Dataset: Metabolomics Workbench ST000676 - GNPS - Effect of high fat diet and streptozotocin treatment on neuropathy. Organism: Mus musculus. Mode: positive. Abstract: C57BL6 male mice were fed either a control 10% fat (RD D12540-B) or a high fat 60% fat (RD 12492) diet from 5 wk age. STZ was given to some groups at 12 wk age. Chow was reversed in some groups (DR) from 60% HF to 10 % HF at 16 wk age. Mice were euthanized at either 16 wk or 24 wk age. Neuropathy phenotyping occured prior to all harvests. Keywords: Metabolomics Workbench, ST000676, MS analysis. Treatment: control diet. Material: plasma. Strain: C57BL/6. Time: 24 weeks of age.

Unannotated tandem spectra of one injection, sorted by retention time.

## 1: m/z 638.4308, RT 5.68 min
strong	621.313; 638.436
medium	88.112; 335.179; 509.190; 565.252
weak	271.206; 279.113; 397.069; 453.115

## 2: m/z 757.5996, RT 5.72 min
strong	184.072; 185.075
medium	124.999; 755.142
weak	86.097; 494.322; 495.327; 574.490

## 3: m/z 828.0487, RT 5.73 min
strong	644.480; 769.478; 778.536; 779.533; 802.538; 828.041
medium	184.070; 619.464; 645.464; 645.488; 693.478; 694.481; 719.466; 743.466; 756.541; 767.453; 768.471; 780.558; 803.518; 803.553; 804.558; 807.565; 817.476; 818.474; 818.523
weak	146.982; 670.504; 780.514

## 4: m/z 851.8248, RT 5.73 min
strong	184.071; 669.488; 793.472; 793.557; 830.579; 831.571
medium	643.454; 644.465; 647.491; 668.603; 780.552; 792.568; 831.596
weak	668.455; 693.550; 756.542; 778.543; 780.537; 826.509; 826.534; 826.565; 827.542; 832.554; 832.594; 833.550; 833.604; 833.618; 834.604

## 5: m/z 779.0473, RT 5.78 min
strong	595.471; 596.472; 719.462; 720.464; 779.039
medium	146.981; 573.488; 574.493; 756.555
weak	184.073; 465.241; 776.045

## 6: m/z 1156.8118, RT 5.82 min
strong	703.576; 704.576; 725.559; 726.560; 1156.829
medium	184.071; 705.583; 727.560; 756.557; 757.555; 778.535; 779.536; 780.556; 802.535; 803.536; 806.561; 828.550; 829.555; 830.560
weak	666.488; 719.462; 781.546; 782.560; 829.602; 831.577; 852.543; 853.543; 853.576

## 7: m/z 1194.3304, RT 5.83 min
strong	780.549; 802.538; 1194.326
medium	725.561; 756.551; 778.531; 779.541; 803.538; 804.550; 806.574; 828.554; 829.547; 830.564; 852.551
weak	184.073; 719.465; 720.459; 726.550; 743.468; 781.528; 781.569; 792.555; 793.501; 827.540; 830.603; 831.575; 853.555; 1163.314

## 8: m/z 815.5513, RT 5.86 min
strong	757.559; 806.571; 807.573
medium	184.072; 756.550; 802.540

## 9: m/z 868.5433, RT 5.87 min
strong	781.560; 810.584; 868.532
medium	184.072; 542.323; 780.547; 808.554; 809.450; 809.577
weak	461.208; 685.421; 780.574; 808.585; 829.562; 830.552

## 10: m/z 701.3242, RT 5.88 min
strong	184.070; 414.333; 549.405; 684.480
medium	119.085; 120.092; 415.333; 416.331; 531.396; 550.391; 550.416; 550.436
weak	125.002; 683.572

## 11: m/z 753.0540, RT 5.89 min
strong	184.072; 666.480; 703.574; 725.556
medium	542.490; 619.460; 705.587; 706.534; 726.562; 743.455; 753.052
weak	543.495; 704.575; 704.598; 706.602; 719.432; 727.581; 744.559; 744.578

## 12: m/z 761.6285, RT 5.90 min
strong	703.575
medium	184.072

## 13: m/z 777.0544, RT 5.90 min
strong	725.555; 777.057
medium	184.073; 542.490; 645.479; 666.482; 756.557; 769.484
weak	726.569; 726.597; 730.533; 768.556

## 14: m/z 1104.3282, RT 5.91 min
strong	703.561; 703.599; 725.553; 725.587; 726.551; 728.518; 805.552; 806.567; 1104.344
medium	184.068; 622.510; 666.506; 704.585; 726.581; 727.549; 727.576; 756.564; 779.524; 782.571; 783.607; 802.533; 804.542; 807.540; 828.562
weak	666.464; 805.588; 830.575

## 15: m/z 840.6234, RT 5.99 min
strong	782.571; 840.619
medium	184.073

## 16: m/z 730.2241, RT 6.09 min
strong	184.073
medium	185.077; 712.572
weak	124.998; 728.260

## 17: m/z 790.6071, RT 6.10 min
strong	732.555
medium	184.073; 369.352; 404.391
weak	649.506

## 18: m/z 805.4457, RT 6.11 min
strong	184.073
medium	622.492; 746.474; 782.575; 785.595; 787.608
weak	185.078; 600.499; 621.474; 664.533; 745.482; 769.476; 784.586

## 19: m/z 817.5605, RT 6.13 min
strong	806.571
medium	184.073; 645.486; 769.479; 807.576
weak	808.576; 809.577

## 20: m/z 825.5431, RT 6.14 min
strong	825.546
medium	478.330; 550.331
weak	184.073; 367.199; 479.330; 514.293; 551.328; 623.505; 661.423; 697.423; 697.908; 697.932; 712.273; 772.523; 785.432; 806.569; 807.572; 808.585; 809.585; 822.911

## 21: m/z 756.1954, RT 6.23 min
strong	184.073
weak	577.511; 615.546; 739.554; 754.535

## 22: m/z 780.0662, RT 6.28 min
strong	184.073; 597.482; 721.477; 758.566; 759.573; 760.574
medium	575.505
weak	146.980; 185.075

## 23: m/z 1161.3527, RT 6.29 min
strong	758.572; 759.574; 780.552; 781.553; 782.568; 783.576; 804.552; 805.555; 806.564; 1161.345
medium	184.073; 722.474; 760.572; 784.581
weak	598.485; 599.495; 621.478; 622.497; 721.474; 723.487; 745.485; 746.497; 760.598; 784.614; 807.570

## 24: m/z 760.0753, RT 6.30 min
strong	184.072; 185.075
medium	124.999; 186.077
weak	86.097; 757.152; 758.151

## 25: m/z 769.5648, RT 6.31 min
strong	758.570; 769.561
medium	184.072; 597.487; 721.478; 759.573
weak	194.057; 575.502; 576.508; 600.510

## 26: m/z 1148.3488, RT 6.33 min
strong	758.568; 780.553
medium	184.074; 721.483; 759.574; 781.562; 1148.340
weak	597.479

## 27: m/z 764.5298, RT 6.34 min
strong	579.536; 623.505; 764.532

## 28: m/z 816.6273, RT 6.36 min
strong	758.572
medium	184.073; 808.590

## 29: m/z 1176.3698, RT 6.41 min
strong	784.584
medium	785.586; 786.595; 806.564; 808.572
weak	184.073; 758.579; 759.572; 807.578; 809.580

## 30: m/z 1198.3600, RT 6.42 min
strong	806.560; 1198.354
medium	747.490; 784.590; 807.574; 830.570
weak	623.496; 758.569; 781.551; 808.579

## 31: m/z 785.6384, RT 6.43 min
strong	184.072; 185.074
medium	124.999; 184.960; 783.084
weak	86.097; 184.855; 496.337; 497.342; 523.359; 602.519

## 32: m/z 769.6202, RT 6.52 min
strong	580.539
medium	579.535; 752.554
weak	184.073; 628.530

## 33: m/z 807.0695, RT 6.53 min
strong	184.073; 623.498; 624.502; 747.488; 748.500
medium	146.981; 185.077; 601.519; 602.520; 784.588; 785.589; 786.590; 807.061

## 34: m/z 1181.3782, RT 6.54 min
strong	734.574; 756.565; 758.574; 772.583; 784.584; 785.591; 794.564; 806.587; 808.598; 810.599; 818.568
medium	184.072; 734.543; 735.563; 735.587; 736.592; 757.544; 773.591; 788.588; 795.570; 796.574; 796.605; 797.580; 806.551; 807.554; 809.620; 832.577; 833.580

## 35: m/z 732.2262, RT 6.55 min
strong	184.073
medium	185.076
weak	124.999; 714.608

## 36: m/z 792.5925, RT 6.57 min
strong	734.571; 792.593
medium	184.073
weak	651.533

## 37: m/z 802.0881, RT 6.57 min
strong	184.073; 743.585; 744.593; 772.583; 773.589; 784.585; 785.590; 794.566; 795.561; 796.597; 797.591
medium	185.080; 219.171; 611.481; 612.500; 623.508; 734.579; 736.493; 743.554; 744.554; 747.522; 770.602; 771.482; 773.517; 773.562; 785.621; 795.595; 797.623

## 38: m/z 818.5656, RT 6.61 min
strong	184.073; 760.589
medium	815.996
weak	635.507; 759.495

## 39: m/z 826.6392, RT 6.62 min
strong	768.592; 826.635
medium	184.073

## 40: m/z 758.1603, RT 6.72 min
strong	184.072
weak	124.998; 185.075

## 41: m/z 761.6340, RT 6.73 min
strong	184.072; 185.074
medium	124.999; 184.856; 497.342; 759.161
weak	86.097; 184.964; 496.339; 505.348; 578.521

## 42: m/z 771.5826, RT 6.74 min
strong	184.072; 760.586
medium	185.076; 599.501; 723.493; 761.589
weak	577.521; 578.526

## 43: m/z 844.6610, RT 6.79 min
strong	786.602; 844.650
medium	184.072
weak	835.605; 836.610

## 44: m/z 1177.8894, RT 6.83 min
strong	760.611; 786.603; 787.608; 808.591; 810.629; 1177.893
medium	184.071; 759.585; 760.569; 782.557; 782.581; 783.582; 787.578; 787.653; 788.619; 808.560; 809.594; 810.590; 811.609; 833.570
weak	760.590; 783.542; 789.601; 809.577

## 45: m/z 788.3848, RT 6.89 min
strong	184.072; 185.075
medium	124.999; 186.077; 786.091
weak	86.097; 525.373

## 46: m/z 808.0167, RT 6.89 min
strong	184.072; 625.515; 749.510; 786.599; 787.602; 788.610
medium	603.535
weak	146.981; 185.075

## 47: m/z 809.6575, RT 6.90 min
strong	184.072; 626.519; 750.514; 786.601
medium	146.981; 604.539; 625.516; 649.517; 749.509; 773.510; 787.606

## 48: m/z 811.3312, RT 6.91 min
strong	184.072; 185.075
medium	124.999; 809.017

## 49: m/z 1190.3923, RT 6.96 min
strong	786.600; 808.585; 1190.388
medium	787.606; 809.593
weak	184.072; 625.517; 749.503; 774.607; 782.570; 834.608

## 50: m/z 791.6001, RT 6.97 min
strong	184.073; 650.521; 748.501; 774.602; 786.605
medium	164.008; 185.075; 186.079; 603.534; 611.578; 625.527; 628.541; 629.588; 649.513; 737.516; 749.501; 749.534
weak	628.612; 735.588

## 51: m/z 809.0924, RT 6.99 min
strong	184.073; 625.515; 626.521; 749.510; 750.509; 809.086
medium	146.981; 603.537; 604.539; 786.601; 787.603; 788.614
weak	807.007
